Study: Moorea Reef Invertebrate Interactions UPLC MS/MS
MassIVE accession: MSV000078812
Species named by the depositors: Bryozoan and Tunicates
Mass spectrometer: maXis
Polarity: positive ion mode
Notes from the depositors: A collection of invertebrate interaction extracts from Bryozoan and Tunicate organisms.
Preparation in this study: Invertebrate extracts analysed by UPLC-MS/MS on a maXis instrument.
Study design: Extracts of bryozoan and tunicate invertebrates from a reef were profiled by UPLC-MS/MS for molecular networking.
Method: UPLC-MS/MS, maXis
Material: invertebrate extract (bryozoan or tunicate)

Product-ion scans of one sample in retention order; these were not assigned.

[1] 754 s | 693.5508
> 158.9660|254
> 216.9234|356
> 226.9505|999
> 228.9521|270
> 352.8942|335
> 354.8904|410
> 379.3279|248
> 421.2480|254
> 453.1996|270
> 538.6013|362

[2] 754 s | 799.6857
> 158.9639|267
> 226.9502|999
> 392.2821|295
> 420.8848|272
> 430.9118|437
> 447.9097|284
> 498.8957|301
> 566.8873|420
> 797.6480|340
> 799.6783|409

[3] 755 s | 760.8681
> 184.0720|239
> 226.9522|649
> 227.9780|205
> 362.9257|253
> 420.8890|198
> 447.3837|191
> 693.5376|267
> 757.6204|173
> 758.1663|177
> 760.8598|999

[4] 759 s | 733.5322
> 217.2627|315
> 226.9513|999
> 313.2091|351
> 362.9299|660
> 430.9101|678
> 498.9012|511
> 566.8834|339
> 578.4976|422
> 624.3233|321
> 731.6492|369

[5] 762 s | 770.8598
> 158.9651|131
> 226.9503|999
> 242.9262|91
> 294.9389|272
> 362.9249|846
> 363.9271|177
> 364.9255|105
> 430.9125|552
> 566.8810|136
> 767.6436|104

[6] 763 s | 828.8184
> 158.9622|558
> 226.9490|658
> 352.8858|410
> 352.9095|503
> 380.8949|418
> 420.8823|999
> 430.9076|434
> 553.8883|434
> 760.6335|403
> 826.7812|426

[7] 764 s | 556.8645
> 172.1145|274
> 226.9495|999
> 227.9542|345
> 257.8761|248
> 295.9421|181
> 554.3607|256
> 554.3740|234
> 554.4688|217
> 554.8576|181
> 555.3262|195

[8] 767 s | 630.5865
> 52.9814|59
> 143.0862|58
> 158.9642|143
> 217.8494|63
> 226.9500|999
> 258.2209|96
> 362.9263|115
> 382.8729|65
> 541.5016|70
> 627.5927|63

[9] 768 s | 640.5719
> 64.0208|161
> 107.8695|144
> 158.9602|207
> 221.0699|138
> 226.9463|135
> 312.3130|158
> 505.3402|141
> 583.4340|158
> 613.3245|141
> 640.5644|999

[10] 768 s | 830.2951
> 256.2622|449
> 294.9435|601
> 352.8922|559
> 354.8959|601
> 362.9246|550
> 364.9365|432
> 420.8830|550
> 591.5185|432
> 827.7155|432
> 830.2869|999

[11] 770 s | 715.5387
> 181.1138|316
> 226.9512|999
> 321.1674|341
> 322.1743|496
> 325.2746|701
> 339.2890|509
> 443.0483|341
> 712.5303|502
> 713.4875|360
> 713.6333|397

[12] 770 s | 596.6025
> 81.9091|145
> 226.9498|431
> 311.2855|237
> 312.3264|612
> 315.2897|137
> 330.3406|142
> 362.9147|134
> 593.3716|126
> 593.5279|196
> 596.5953|999
